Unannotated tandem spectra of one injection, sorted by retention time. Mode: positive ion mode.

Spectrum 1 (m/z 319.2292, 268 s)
strong (>30%): 183.143 184.175 301.205 273.266 255.256 136.158
medium (5-30%): 191.191 137.158 195.217 258.291 149.157 151.078 291.266 123.078
weak (<5%): 153.041 263.263 89.044 275.003 229.290 145.103 187.198 274.105 156.130 139.123 192.185 301.942 237.093 143.062

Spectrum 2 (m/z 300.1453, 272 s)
strong (>30%): 239.238 238.245 282.261
medium (5-30%): 283.122 90.124 214.244 281.155 177.179 254.145 273.242
weak (<5%): 268.319 272.311 221.937 153.076 244.227 240.943 84.935 72.091 161.211 240.037

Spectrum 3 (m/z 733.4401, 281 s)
strong (>30%): 184.030 689.024 716.450
medium (5-30%): 575.275 648.822 673.186 409.244 674.306 465.288 676.328 651.142 413.397 283.128 645.260 652.130 491.335 492.216 610.524 606.984 353.319 715.514 667.044 672.423 659.669 627.024 635.184 536.957 476.371

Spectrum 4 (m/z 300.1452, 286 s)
strong (>30%): 238.265 282.295 283.238
medium (5-30%): 240.986 239.201 268.318 259.142 111.045 167.913 84.053
weak (<5%): 212.150 239.986 170.098 200.205 106.986 127.129 207.034 129.112 164.128

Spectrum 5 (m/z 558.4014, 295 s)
strong (>30%): 541.440 457.311 473.240 498.394
medium (5-30%): 514.484 476.041 305.346 376.446 386.429 440.268 256.041 558.393 401.117 408.360 415.330 501.312 487.286 460.378 138.993 352.252 301.880
weak (<5%): 362.755 542.060 480.328 499.212 418.436

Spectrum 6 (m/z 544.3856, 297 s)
strong (>30%): 527.410 457.383 487.229
medium (5-30%): 459.165 484.179 526.273 302.043 377.429 361.675 404.185 399.082 372.326 351.291 470.312 456.414 221.121 499.997 428.175 302.989 401.232 311.272 295.349 386.268 439.325 356.067 339.204
weak (<5%): 489.261 441.496

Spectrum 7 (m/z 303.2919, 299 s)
strong (>30%): 242.239 303.291
medium (5-30%): 241.237 240.233 220.972
weak (<5%): 301.281 115.106 218.261 187.118 101.104 203.822

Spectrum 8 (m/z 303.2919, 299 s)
strong (>30%): 241.258 242.267
medium (5-30%): 240.264

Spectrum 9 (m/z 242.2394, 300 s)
strong (>30%): 207.169 225.204 214.267 185.052 183.165 127.128 125.044 109.146 213.193
medium (5-30%): 200.910

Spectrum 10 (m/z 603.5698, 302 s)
strong (>30%): 302.275 301.350 303.256 535.203 585.400 343.869 594.981 299.815 543.333 521.309
medium (5-30%): 524.927 544.227 586.327 241.144 516.254 523.312 501.278 497.502 310.088 493.580 471.919 414.776 419.226 515.326 229.094 572.980 403.263 563.598

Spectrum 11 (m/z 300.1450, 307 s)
strong (>30%): 268.487
medium (5-30%): 130.112 111.061 198.199

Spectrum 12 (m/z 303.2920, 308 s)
strong (>30%): 242.239 241.236
medium (5-30%): 303.290 240.232
weak (<5%): 220.971

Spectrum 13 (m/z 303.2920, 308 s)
strong (>30%): 242.203 241.215
medium (5-30%): 240.233

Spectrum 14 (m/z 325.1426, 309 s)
strong (>30%): 142.975 263.318 264.311
medium (5-30%): 307.279 237.298 284.169 221.276 308.268
weak (<5%): 290.214 187.019 269.167 271.238 289.359 251.023 127.093 282.235 165.208 265.271 206.107 155.101 135.129 261.228 151.036 235.263 279.260 267.069

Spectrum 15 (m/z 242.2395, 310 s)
strong (>30%): 242.239
weak (<5%): 240.223 106.939 165.016 207.119 194.854 110.106 184.010

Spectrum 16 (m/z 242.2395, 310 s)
strong (>30%): 225.218 224.203
medium (5-30%): 200.128 201.181 137.992 109.090 179.192 153.090
weak (<5%): 68.999

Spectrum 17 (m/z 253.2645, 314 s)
strong (>30%): 235.176
medium (5-30%): 111.062 195.080 153.127 95.122 217.103 127.123 151.099
weak (<5%): 121.063 141.174 193.189 182.966

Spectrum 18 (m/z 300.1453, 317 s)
strong (>30%): 283.274
medium (5-30%): 99.088 240.220 142.111 90.005 101.111 224.896 272.232 207.193 259.069 169.097 222.182 281.202 242.009 244.299 128.125 216.083
weak (<5%): 270.303 208.207 197.961 284.071

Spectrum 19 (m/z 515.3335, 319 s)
strong (>30%): 377.320 506.830 498.253 437.077 459.398
medium (5-30%): 339.243 457.256 357.163 429.127 300.922 455.498 397.199 456.373 371.300 250.982 299.713 504.857 416.283 343.039 454.895 458.114 387.908 274.023 230.156 400.465 251.952 399.194 365.695

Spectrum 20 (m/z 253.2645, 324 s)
strong (>30%): 235.202
medium (5-30%): 171.150 217.259 153.197 195.165 184.205
weak (<5%): 137.980 157.162 175.102 151.178 83.928 168.123

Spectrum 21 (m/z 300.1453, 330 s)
strong (>30%): 300.145
weak (<5%): 100.076 238.218 240.233 276.148 100.989 282.732 138.824 111.857

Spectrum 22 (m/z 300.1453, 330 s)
strong (>30%): 238.201 239.264 240.225
medium (5-30%): 72.093 183.041 257.266 100.025 255.303 258.219 272.263
weak (<5%): 101.137 254.163 243.236 226.171 207.150 271.282 237.096 258.861

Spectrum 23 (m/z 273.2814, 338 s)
strong (>30%): 242.239 273.281
medium (5-30%): 256.255 241.236
weak (<5%): 255.252

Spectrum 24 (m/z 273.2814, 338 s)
strong (>30%): 242.292 241.287 256.337
medium (5-30%): 255.275
weak (<5%): 240.317

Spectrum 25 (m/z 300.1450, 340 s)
strong (>30%): 300.145
weak (<5%): 99.092 282.281 272.278 184.863 173.033 130.000

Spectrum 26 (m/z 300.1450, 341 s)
strong (>30%): 99.130 271.280 272.310 282.208 281.331
medium (5-30%): 283.248 100.140 241.195 254.199 259.226 280.323 243.232
weak (<5%): 199.087 230.209 225.185 240.080 146.962 239.258 269.279 213.159

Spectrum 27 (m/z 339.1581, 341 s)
strong (>30%): 142.939 339.158
medium (5-30%): 246.198 91.054 302.285
weak (<5%): 212.237 303.288 105.013 274.976 243.902 105.062 211.950 280.951 99.072 107.903

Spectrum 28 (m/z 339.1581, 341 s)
strong (>30%): 142.866 321.320 302.229 303.339 212.243 322.226
medium (5-30%): 91.079 265.260 213.214 246.201 279.088 226.229 294.256 267.299 181.166 175.153 247.257 263.026 210.127 307.935 297.830 257.014 84.098
weak (<5%): 278.236 205.035 295.145 98.988 139.157

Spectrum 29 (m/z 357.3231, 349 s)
strong (>30%): 299.280 265.333 339.377 283.250
medium (5-30%): 115.047 228.235 259.171 123.062 301.179 340.263 322.384 243.295 245.176 297.367
weak (<5%): 263.265 277.283 87.032 341.214 232.251 269.287 270.183 132.958 127.161 323.344 207.190 195.200

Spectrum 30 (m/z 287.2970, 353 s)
strong (>30%): 287.297 242.239 241.236
weak (<5%): 240.232 177.067

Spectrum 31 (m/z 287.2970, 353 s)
strong (>30%): 241.271
medium (5-30%): 242.277 240.253

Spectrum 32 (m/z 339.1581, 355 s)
strong (>30%): 339.158 142.939
medium (5-30%): 246.199 91.054
weak (<5%): 212.237 247.202 302.284 213.241 92.058

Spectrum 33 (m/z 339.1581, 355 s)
strong (>30%): 142.895 246.264
medium (5-30%): 321.390 247.238 303.331 213.251 293.322 268.288 161.139 322.377
weak (<5%): 320.340 136.135 149.094 171.008 281.188 91.038 297.257 166.148 157.019 115.123 251.273 263.222 219.274 258.187 95.085 239.278 182.123 307.321

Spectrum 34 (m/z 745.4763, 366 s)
strong (>30%): 685.691 728.025 414.288 413.178 663.225 535.435 534.339
medium (5-30%): 686.714 466.931 415.208 715.581 719.018 687.458 173.085 629.473 475.251 184.107 463.258 421.213 420.181 301.153 269.141 477.350 660.092 442.105 517.093 437.060 701.171

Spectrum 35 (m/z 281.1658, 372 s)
strong (>30%): 207.075 206.085
medium (5-30%): 205.109 151.094 149.023 150.017 263.316
weak (<5%): 191.235

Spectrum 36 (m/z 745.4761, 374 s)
strong (>30%): 687.461 685.261 663.125 415.224 701.477 727.295 709.330 736.458 660.146 686.468 639.125 467.319 301.135
medium (5-30%): 661.475 383.272 604.460 705.878 493.344 462.141 475.185 664.410 572.017 669.479 489.076 684.068 677.199 667.570 184.167

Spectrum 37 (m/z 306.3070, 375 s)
strong (>30%): 306.307
medium (5-30%): 213.241 91.054 212.238 92.058
weak (<5%): 214.245

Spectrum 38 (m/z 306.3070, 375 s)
strong (>30%): 213.243 212.263
medium (5-30%): 91.068 92.081

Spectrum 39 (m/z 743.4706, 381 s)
strong (>30%): 683.354 473.174 685.529
medium (5-30%): 533.080 413.366 679.211 707.467 383.295 353.245 684.917 661.263 605.457 725.171 658.057 712.278 383.989 576.471 532.128 726.660 461.335 649.573 377.355 537.431 699.269 631.517 615.248 623.367
weak (<5%): 723.256

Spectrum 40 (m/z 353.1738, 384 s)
strong (>30%): 142.994 336.365 335.358
medium (5-30%): 293.289 325.295 334.338
weak (<5%): 257.323 186.230 153.165 279.289 229.095 248.315 109.144 158.057 291.702 149.188 209.120 173.149 96.067 295.149 265.255 261.786 181.160 221.251 312.074 299.235 204.165 146.184

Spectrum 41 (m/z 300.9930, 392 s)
strong (>30%): 300.993
medium (5-30%): 240.233 223.112
weak (<5%): 165.978 145.065

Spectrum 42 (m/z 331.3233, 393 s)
strong (>30%): 270.270 331.326 269.267
medium (5-30%): 268.263
weak (<5%): 156.964 174.975 324.169

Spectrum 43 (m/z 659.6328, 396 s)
strong (>30%): 329.273 642.543 577.084 641.734 598.870 331.391 449.127
medium (5-30%): 386.317 577.921 566.365 435.249 399.293 574.180 517.102 565.217 459.426 307.166 601.037 353.156 562.758 224.150 185.123 460.269 338.088 535.182 179.150 155.053 505.327

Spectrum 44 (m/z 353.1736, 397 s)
strong (>30%): 353.174 142.939
medium (5-30%): 292.251
weak (<5%): 291.250 268.254 337.320 139.012 96.057 168.838 331.082 299.228 341.700 108.979

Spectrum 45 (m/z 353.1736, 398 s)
strong (>30%): 291.295 292.321
medium (5-30%): 143.044 335.382
weak (<5%): 218.783 279.330 183.135 277.254 268.111 230.189 212.179 177.204 309.261 151.089 271.187 261.274 209.188 307.365

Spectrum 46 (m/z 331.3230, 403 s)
strong (>30%): 270.270
medium (5-30%): 269.268 115.087 268.266 116.090 242.239 117.090
weak (<5%): 130.085 132.090 241.236 131.089 147.112 148.116 149.116 116.084 240.233 98.977 326.385 100.026

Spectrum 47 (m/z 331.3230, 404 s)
strong (>30%): 269.326 270.337
medium (5-30%): 115.065
weak (<5%): 241.295 116.078 242.283 130.090 240.271 147.192 148.108 131.159

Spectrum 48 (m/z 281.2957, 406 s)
strong (>30%): 263.276 245.304 215.232
medium (5-30%): 199.236 207.205 168.164 144.056 217.187
weak (<5%): 113.101

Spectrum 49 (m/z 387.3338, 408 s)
strong (>30%): 329.324
medium (5-30%): 369.348 325.336 173.116 287.983 345.309 352.656 305.272 370.272 300.248 255.188 315.176
weak (<5%): 165.161 235.280 326.279 357.402 175.209 244.954 324.185 343.104 311.364 143.956 266.311 286.348 251.849

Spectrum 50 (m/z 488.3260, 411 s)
strong (>30%): 471.433
medium (5-30%): 470.403 431.310 430.285 346.382 434.267 461.790 420.082 408.704 412.321 363.069
weak (<5%): 438.020 406.859 353.318 401.269 279.324 324.204 403.109 347.328 302.289 427.379 456.763 406.089 435.211 444.535 443.434 186.191 394.295

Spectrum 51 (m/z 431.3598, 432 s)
strong (>30%): 341.293
medium (5-30%): 369.303 413.350 159.176 373.376 115.134 412.506
weak (<5%): 325.370 343.132 375.397 394.472 386.155 365.294 371.437 372.669 320.926 179.180 299.169 123.105 318.992 385.466 344.348 345.296 296.327 399.455 409.284 357.281 287.135

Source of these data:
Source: Homo sapiens
MS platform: LTQ Orbitrap Velos
Preparation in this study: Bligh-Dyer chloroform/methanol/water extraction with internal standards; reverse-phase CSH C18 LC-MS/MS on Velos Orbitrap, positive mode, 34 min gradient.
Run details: time: 48 h; treatment: viral protein N plasmid; strain: HEK293T; material: cells
Project: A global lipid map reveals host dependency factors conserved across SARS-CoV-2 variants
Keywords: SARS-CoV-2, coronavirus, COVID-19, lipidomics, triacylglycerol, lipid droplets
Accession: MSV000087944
